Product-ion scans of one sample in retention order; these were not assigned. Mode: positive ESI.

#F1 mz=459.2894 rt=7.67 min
231.0805 142
257.1943 106
269.1486 87
294.9029 98
315.2310 114
315.3829 84
329.9349 112
339.3345 198
356.2310 100
400.8119 212
408.6671 98
410.2416 145
416.2006 106
428.2226 98
437.2266 106
437.9010 100
443.3484 114
456.3360 312
456.4004 92
457.2460 112
457.3465 656
459.2941 999

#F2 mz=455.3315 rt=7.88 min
205.0801 128
207.1687 95
246.0392 60
273.0614 103
322.2127 105
364.9002 75
366.9025 63
371.1537 85
383.1421 108
387.2354 53
408.3699 73
411.2101 85
418.4208 98
419.7775 45
422.4975 130
433.2704 83
455.3334 999

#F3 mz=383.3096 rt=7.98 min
134.1248 26
154.9607 60
173.0701 67
186.9847 73
188.0530 61
198.1377 79
220.0882 53
235.2321 20
239.2322 47
253.1988 47
283.7436 92
289.0717 26
302.0101 79
302.2523 44
322.2138 53
338.3414 112
350.3703 48
368.3874 54
378.8232 85
379.2261 34
381.3003 102
383.3127 999

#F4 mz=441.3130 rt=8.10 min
91.0675 705
95.0897 999
117.0917 573
181.0509 690
203.1127 514
207.1000 485
226.2180 500
267.1514 382
273.2227 690
303.2735 588
306.9025 632
317.2027 500
340.6525 397
341.3728 382
381.1699 367
381.2999 558
406.7350 588
410.1698 352
424.3445 441
438.2392 573
439.2813 646
439.3433 632

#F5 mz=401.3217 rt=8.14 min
117.1132 431
187.0979 999
188.0965 389
197.2255 526
198.2328 515
255.2708 400
259.1998 337
267.8121 263
273.2819 337
294.1555 379
323.2211 315
332.2930 536
382.3092 210
398.2191 379
398.3104 442
398.3422 326
399.1926 305
399.2404 379
399.2670 820
399.3060 442
401.3255 442

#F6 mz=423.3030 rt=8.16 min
114.0473 81
135.0043 101
189.1078 138
207.9458 111
287.1190 131
287.9965 114
288.9260 104
301.8509 151
306.0281 98
324.0517 124
339.1519 161
353.2630 131
381.4148 91
383.1736 135
385.3387 104
389.7225 161
398.1238 121
417.2292 71
419.9174 71
420.2305 148
421.2169 155
423.3091 999

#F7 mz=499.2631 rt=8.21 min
125.9243 95
142.9376 95
152.9948 108
185.1358 103
226.9505 84
252.8723 84
277.9667 88
279.1624 108
328.1447 84
381.2834 84
410.0325 99
455.3250 110
494.2842 112
495.3245 99
495.8193 478
495.8880 142
496.3227 304
496.8137 217
496.8187 207
497.3319 144
497.3745 118
499.2676 999

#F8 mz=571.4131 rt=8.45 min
129.0951 98
156.9712 90
186.1581 96
221.1313 90
249.0576 75
249.2524 103
267.2651 77
285.2839 83
303.2906 79
419.4106 90
471.2248 45
506.0563 141
506.8132 39
528.3909 64
533.3523 77
568.3084 81
568.3745 107
568.8826 79
569.3100 214
569.3779 103
569.8143 158
571.4163 999

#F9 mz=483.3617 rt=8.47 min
124.0730 73
134.9970 80
169.1181 87
205.1966 75
220.0226 77
229.1423 51
258.8534 70
262.8357 49
301.9193 52
329.2448 71
335.3102 71
342.1189 56
436.7772 63
438.3925 28
442.2804 73
480.8329 65
481.2608 117
481.3000 84
481.3531 225
481.5576 49
481.7578 33
483.3646 999

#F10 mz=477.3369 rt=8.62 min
135.0089 242
166.0860 238
184.0895 208
199.0968 212
210.1150 337
223.1217 197
254.1432 208
265.1547 197
270.9806 307
298.1678 197
327.3488 189
335.7483 189
340.7113 193
351.1970 553
406.9583 197
409.3537 227
411.3436 522
413.3601 178
444.3000 212
466.8311 227
475.3042 382
477.3403 999

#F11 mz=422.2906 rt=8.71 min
133.1033 116
135.1130 175
158.9648 147
202.0930 140
216.9271 164
217.0987 154
218.9200 150
236.0232 113
287.1158 147
288.9802 157
296.1694 120
318.3558 120
321.1280 130
353.1878 120
353.2823 164
379.2531 133
389.2238 171
390.0645 150
419.1665 188
419.2439 157
420.2837 150
422.2943 999

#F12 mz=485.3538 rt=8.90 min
79.9967 260
145.0918 164
226.1847 218
226.9576 200
279.9208 157
280.9773 224
346.9804 200
359.0198 212
372.9009 248
383.9563 285
415.2430 333
425.3406 145
453.3098 236
480.8331 115
481.5097 97
482.2805 266
482.3573 109
482.8076 224
483.2654 218
483.3587 164
483.8051 176
485.3585 999

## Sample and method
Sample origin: Homo sapiens
Instrument: maXis
Preparation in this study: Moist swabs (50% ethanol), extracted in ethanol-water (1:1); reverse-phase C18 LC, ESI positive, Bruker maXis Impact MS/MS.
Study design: Skin swabs from many body sites of two healthy volunteers were analysed by LC-MS/MS to map the molecular composition of the skin surface in 3D. Beauty products used by the subjects and blanks are also included.
This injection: material: skin swab
Project: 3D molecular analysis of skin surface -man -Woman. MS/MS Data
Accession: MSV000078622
